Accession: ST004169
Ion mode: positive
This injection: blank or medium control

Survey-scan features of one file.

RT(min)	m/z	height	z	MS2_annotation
0.07	82.053	4.5e5	-
0.17	95.061	8.2e5	-	C5H7N2+
0.23	88.051	2.9e5	-
0.23	122.097	1.9e5	-
0.34	89.035	3.3e5	-
0.44	84.064	2.2e5	-
0.47	114.092	4.1e5	-	C6H12NO+
0.47	101.071	3.1e5	-	C4H9N2O+
0.47	88.051	2.9e5	-
0.50	104.071	2.6e5	-
0.50	88.113	2.4e5	-
0.60	81.045	1.2e6	-
0.60	88.051	3.0e5	-
0.60	127.062	2.7e5	-
0.70	141.113	1.4e5	-
0.74	95.061	8.8e5	-	C5H7N2+
0.74	90.092	5.1e5	-
0.74	82.053	5.0e5	-
0.74	124.087	3.1e5	-	C6H10N3+
0.74	74.097	2.9e5	-
0.74	138.066	2.0e5	-	C6H8N3O+
0.74	130.159	1.9e5	-
0.77	118.086	2.7e6	-
0.81	122.097	2.0e5	-
0.84	88.076	5.2e5	-
0.84	89.035	3.5e5	-
0.84	127.062	3.1e5	-
0.90	81.045	1.2e6	-
0.90	74.097	2.6e5	-
0.94	88.076	5.2e5	-
0.94	88.051	3.2e5	-
0.94	101.071	3.2e5	-	C4H9N2O+
0.94	104.071	2.7e5	-
0.97	125.071	1.8e5	-
0.97	141.113	1.5e5	-
0.97	194.997	1.4e5	-
1.00	83.061	3.5e6	-
1.00	124.087	3.0e5	-	C6H10N3+
1.07	82.053	4.3e5	-
1.14	113.108	2.7e5	-
1.14	117.066	1.6e5	-
1.20	141.113	1.5e5	-
1.24	88.076	5.2e5	-
1.24	101.071	3.4e5	-	C4H9N2O+
1.30	113.108	3.1e5	-
1.36	88.076	5.2e5	-
1.36	114.092	4.2e5	-
1.36	112.087	4.0e5	-
1.36	127.062	2.6e5	-
1.36	136.062	1.6e5	-
1.40	90.092	4.8e5	-
1.40	88.113	2.4e5	-
1.43	81.045	1.2e6	-
1.43	74.097	2.7e5	-
1.53	114.092	3.8e5	-	C6H12NO+
1.53	113.108	3.8e5	-
1.53	130.159	1.9e5	-
1.53	125.071	1.8e5	-
1.60	90.092	4.6e5	-
1.60	101.071	3.7e5	-
1.60	122.097	2.0e5	-
1.60	141.113	1.6e5	-
1.63	554.175	8.1e5	1
1.63	628.194	7.8e5	1
1.63	702.212	7.2e5	1
1.63	776.231	4.9e5	1
1.63	82.053	4.6e5	-
1.63	480.157	4.4e5	1
1.63	223.063	3.5e5	-
1.63	371.101	2.6e5	1
1.63	463.130	2.6e5	1
1.63	88.113	2.1e5	-
1.63	389.111	1.6e5	1
1.66	84.064	3.1e5	-
1.66	576.410	2.7e5	1
1.66	532.384	2.4e5	1
1.66	488.358	2.1e5	1
1.66	620.436	2.1e5	1
1.66	297.082	2.0e5	-
1.66	664.462	1.9e5	1
1.66	444.331	1.8e5	1
1.66	708.488	1.5e5	1
1.69	387.192	7.1e5	1
1.69	404.219	3.4e5	1
1.69	850.250	2.3e5	-
1.69	432.250	2.1e5	1
1.69	851.250	2.0e5	1
1.69	338.217	1.5e5	-
1.69	308.206	1.4e5	-
1.69	354.248	1.4e5	-
1.73	296.206	4.4e5	1	C13H30NO6+
1.73	279.180	3.7e5	1
1.73	124.087	3.4e5	-	C6H10N3+
1.73	293.195	1.3e5	-
1.73	310.222	1.3e5	-
1.76	123.081	1.3e5	-
1.80	149.117	3.1e5	-	C7H17O3+
1.80	104.071	2.5e5	-
1.80	166.144	1.7e5	-
1.83	251.185	8.4e5	1
1.83	101.071	3.1e5	-
1.83	163.133	1.6e5	-
1.86	135.102	2.8e5	-
1.86	152.128	1.5e5	-
1.90	141.102	5.6e5	-	C7H13N2O+
1.90	193.143	2.0e5	-
1.96	195.123	6.8e5	1
1.96	192.159	4.5e5	1	C9H22NO3+
1.96	122.097	3.9e5	-
1.96	166.097	2.5e5	-
1.96	239.149	2.4e5	-
1.96	256.175	1.5e5	-
1.96	144.102	1.5e5	-
2.00	247.166	8.6e5	1
2.00	124.087	5.7e5	-	C6H10N3+
2.00	97.040	4.6e5	-
2.00	88.113	2.1e5	-
2.00	165.113	1.6e5	-	C8H13N4+
2.00	138.091	1.6e5	-
2.00	126.091	1.5e5	-
2.00	202.180	1.4e5	1
2.03	212.095	6.0e6	1	C7H18NO4S+
2.03	83.061	4.5e6	-
2.03	171.113	1.3e6	1	C8H15N2O2+
2.03	104.071	5.3e5	-
2.03	89.035	4.7e5	-
2.03	186.124	4.0e5	1
2.03	127.061	3.9e5	1
2.03	113.108	3.8e5	-
2.03	117.066	2.0e5	-
2.03	141.113	1.5e5	-
2.06	118.086	4.3e6	-
2.06	95.061	8.4e5	-	C5H7N2+
2.06	112.087	6.6e5	1
2.06	101.071	3.9e5	-	C4H9N2O+
2.09	88.051	3.5e5	-
2.13	125.071	2.2e5	-
2.16	88.076	6.0e5	-
2.16	114.092	5.4e5	-
2.16	84.081	4.5e5	1
2.16	208.154	1.8e5	-
2.16	141.113	1.6e5	-
2.16	151.096	1.6e5	1
2.19	112.087	5.7e5	1
2.19	90.092	5.6e5	-
2.19	97.040	4.3e5	-
2.19	74.097	3.3e5	-
2.26	83.061	4.2e6	-
2.26	113.108	3.4e5	-
2.26	130.159	2.1e5	-
2.29	89.035	3.7e5	-
2.29	141.113	1.7e5	-
2.40	81.045	1.0e6	-
2.43	112.087	4.0e5	-	C5H10N3+
2.43	117.066	1.7e5	-
2.46	102.128	1.4e5	-
2.59	130.086	1.3e5	1
2.62	114.092	4.3e5	-
2.76	95.061	8.3e5	-	C5H7N2+
2.76	90.092	5.3e5	-
2.76	88.076	5.3e5	-
2.76	82.053	4.6e5	-
2.76	113.108	3.3e5	-
2.76	84.064	2.4e5	-
2.79	89.035	3.6e5	-
2.79	247.166	2.6e5	1
2.79	117.066	1.7e5	-
2.79	141.113	1.6e5	-
2.85	124.087	3.3e5	-	C6H10N3+
2.85	127.062	2.8e5	-
2.92	97.040	4.6e5	-
2.92	104.071	3.2e5	-
2.95	88.051	3.2e5	-
2.98	127.062	3.2e5	-
2.98	144.982	2.4e5	-
2.98	125.071	1.9e5	-	C6H9N2O+
2.98	165.113	1.4e5	-	C8H13N4+
3.01	101.071	4.6e5	-	C4H9N2O+
3.01	114.092	4.3e5	-	C6H12NO+
3.01	141.113	1.5e5	-
3.05	74.097	2.9e5	-
3.05	136.062	1.6e5	-
3.09	122.097	2.1e5	-
3.12	83.061	4.3e6	1
3.12	141.113	1.4e5	-
3.15	171.149	9.3e5	1
3.15	88.051	2.9e5	-
3.19	83.061	4.1e6	1
3.19	90.092	4.8e5	-
3.22	89.035	3.7e5	-
3.25	141.113	1.4e5	-
3.38	84.064	2.4e5	-
3.41	95.061	7.6e5	-	C5H7N2+
3.41	114.092	4.4e5	-	C6H12NO+
3.41	113.108	3.3e5	-
3.41	104.071	3.0e5	-
3.45	122.097	2.1e5	-
3.45	130.159	2.1e5	-
3.51	97.040	4.8e5	-
3.51	141.113	1.4e5	-
3.55	83.061	4.3e6	-
3.55	81.045	1.2e6	-
3.55	82.053	4.3e5	1
3.55	89.035	4.1e5	-
3.55	136.062	2.4e5	-
3.58	104.071	3.4e5	-
3.61	141.102	4.9e5	-	C7H13N2O+
3.65	88.113	1.9e5	-
3.67	282.279	4.3e5	-
3.67	88.051	3.1e5	-
3.67	117.066	1.8e5	1
3.71	127.062	2.9e5	-
3.74	83.061	4.2e6	1
3.77	90.092	4.7e5	-
3.81	122.097	2.3e5	-
3.81	144.982	1.5e5	-
3.88	88.051	3.2e5	-
3.88	125.071	1.8e5	-
3.91	117.066	1.9e5	-
3.91	141.113	1.4e5	-
3.98	88.051	3.3e5	-
3.98	125.071	1.9e5	-
4.01	83.061	4.1e6	-
4.01	95.061	8.2e5	-	C5H7N2+
4.04	88.076	5.8e5	-
4.10	141.113	1.5e5	-
4.13	118.086	3.9e6	-
4.13	82.053	4.0e5	-
4.13	124.087	3.3e5	-	C6H10N3+
4.17	129.077	8.1e5	-	C4H9N4O+
4.17	89.035	4.5e5	1
4.17	101.071	3.3e5	-	C4H9N2O+
4.17	122.097	2.2e5	-
4.20	83.061	3.8e6	-
4.20	88.076	5.7e5	-
4.20	90.092	5.2e5	-
4.27	104.071	4.1e5	-	C4H10NO2+
4.30	118.086	4.0e6	-
4.30	102.128	1.5e5	-
4.37	81.045	1.1e6	-
4.37	113.108	3.6e5	-
4.37	122.097	2.2e5	-
4.37	130.159	2.1e5	-
4.37	125.071	1.8e5	-
4.40	83.061	4.2e6	-
4.46	81.045	1.1e6	-
4.46	88.051	3.6e5	-
4.46	122.097	2.2e5	-
4.46	117.066	2.1e5	-
4.49	141.113	1.5e5	-
4.53	83.061	3.9e6	-
4.53	114.092	4.8e5	-
4.56	127.061	3.1e5	-
4.56	88.113	2.0e5	-
4.63	88.076	5.4e5	-
4.66	112.087	5.0e5	-
4.70	122.097	2.3e5	-
4.73	88.051	3.3e5	-
4.80	117.066	2.0e5	-
4.83	90.092	6.0e5	-
4.86	95.061	7.4e5	-	C5H7N2+
4.86	82.053	3.7e5	-
4.86	122.097	2.6e5	-
4.86	130.159	2.1e5	-
4.89	113.108	3.5e5	-
4.93	152.047	6.3e5	-	C6H11KNO+
4.93	104.071	4.6e5	-
4.93	141.113	1.7e5	-
4.93	122.081	1.5e5	-
4.96	129.077	8.4e5	1	C4H9N4O+
4.96	112.087	5.3e5	-
4.96	114.092	4.4e5	-
4.99	88.076	5.7e5	-
5.06	83.061	4.0e6	-
5.13	125.071	1.6e5	-
5.19	95.061	7.5e5	-	C5H7N2+
5.19	113.108	3.8e5	-
5.23	88.076	5.8e5	-
5.23	88.051	3.6e5	-
5.23	117.066	2.1e5	-
5.26	83.061	3.7e6	-
5.26	114.092	4.6e5	-
5.26	74.097	2.9e5	-
5.26	88.113	2.2e5	-
5.29	104.071	4.6e5	-
5.29	97.040	4.5e5	-
5.29	125.071	1.6e5	-
5.36	118.086	4.3e6	-
5.36	112.087	5.1e5	-
5.49	113.108	3.2e5	-
5.49	88.113	1.8e5	-
5.52	83.061	3.6e6	-
5.52	97.040	4.2e5	-
5.52	82.053	3.2e5	1
5.56	83.061	3.3e6	-
5.59	88.113	2.2e5	-
5.62	122.097	2.5e5	-
5.65	95.061	7.1e5	-	C5H7N2+
5.65	84.064	2.0e5	-
5.68	104.071	4.4e5	-
5.68	117.066	2.1e5	-
5.68	102.128	1.6e5	-
5.72	118.086	4.3e6	-
5.72	113.108	3.6e5	-
5.72	130.159	2.4e5	-
5.79	141.113	1.7e5	-
5.82	83.061	3.7e6	-
5.82	125.071	1.4e5	-
5.89	88.076	5.8e5	-
5.89	127.061	2.5e5	-
5.92	114.092	4.9e5	-
5.95	104.071	4.6e5	-
5.95	84.064	2.1e5	-
5.98	95.061	6.8e5	-	C5H7N2+
5.98	112.087	4.9e5	-
5.98	122.081	4.2e5	1
5.98	97.040	4.2e5	-
5.98	119.090	2.4e5	-
6.02	88.051	3.3e5	-
6.05	89.035	6.2e5	-
6.18	88.076	5.9e5	-
6.18	88.051	3.4e5	-
6.18	122.097	2.8e5	-
6.18	127.061	2.3e5	-
6.18	125.071	1.4e5	-
6.22	97.040	4.4e5	-
6.32	104.071	4.2e5	-
6.32	127.061	2.3e5	-
6.35	83.061	3.3e6	-
6.35	122.096	3.2e5	-
6.35	88.113	2.2e5	-
6.38	114.092	4.9e5	-
6.41	105.043	1.9e5	-
6.48	130.159	2.1e5	-
6.48	117.066	2.1e5	-
6.48	125.071	1.5e5	1
6.51	112.087	4.7e5	-
6.51	88.113	2.2e5	-
6.51	141.113	1.8e5	-
6.55	122.097	3.2e5	-
6.55	138.066	1.4e5	-
6.58	83.061	3.7e6	1
6.58	95.061	6.5e5	-	C5H7N2+
6.58	113.108	4.1e5	-
6.58	157.133	1.3e5	-
6.65	97.040	3.9e5	-
6.75	83.061	3.2e6	1
6.75	113.108	4.3e5	-
6.75	88.051	3.1e5	-
6.75	138.066	1.4e5	-
6.78	127.061	2.1e5	-
6.85	97.040	4.0e5	-
6.85	82.053	2.8e5	-
6.88	88.113	2.7e5	1
6.91	112.087	4.7e5	-
6.95	89.035	5.7e5	-
6.98	234.077	2.7e5	-
6.98	130.159	2.1e5	-
6.98	141.113	1.9e5	-
7.02	83.061	3.1e6	-
7.02	88.076	6.2e5	-
7.02	114.092	5.5e5	-
7.02	104.071	3.9e5	-
7.02	74.097	3.7e5	-
7.08	83.061	2.9e6	1
7.12	95.061	6.0e5	-	C5H7N2+
7.12	124.087	2.7e5	-
7.15	122.097	3.0e5	-
7.18	102.128	2.0e5	-
7.22	82.053	2.6e5	-
7.22	117.066	2.1e5	-
7.25	114.092	4.9e5	-
7.31	88.076	6.1e5	-
7.31	88.051	2.8e5	-
7.35	112.087	4.5e5	-
7.35	102.128	2.8e5	-
7.38	83.061	2.6e6	-
7.38	97.040	3.9e5	-
7.38	101.071	1.8e5	-
7.45	141.113	1.9e5	-
7.49	88.076	6.0e5	-
7.49	127.061	1.8e5	-
7.59	125.071	1.4e5	-
7.62	89.035	4.0e5	-
7.62	84.064	1.6e5	-
7.65	95.061	5.4e5	-	C5H7N2+
7.65	122.097	3.2e5	-
7.65	130.159	2.1e5	-
7.68	112.087	4.5e5	-
7.68	102.128	2.6e5	1
7.68	101.071	2.0e5	-
7.68	127.123	1.7e5	1
7.72	84.064	1.5e5	-
7.82	95.061	5.8e5	-
7.86	113.108	3.9e5	-
7.86	157.133	1.9e5	1
7.89	101.071	1.9e5	-	C4H9N2O+
7.92	88.076	6.2e5	-
7.92	114.092	4.7e5	-	C6H12NO+
7.92	122.081	1.6e5	-
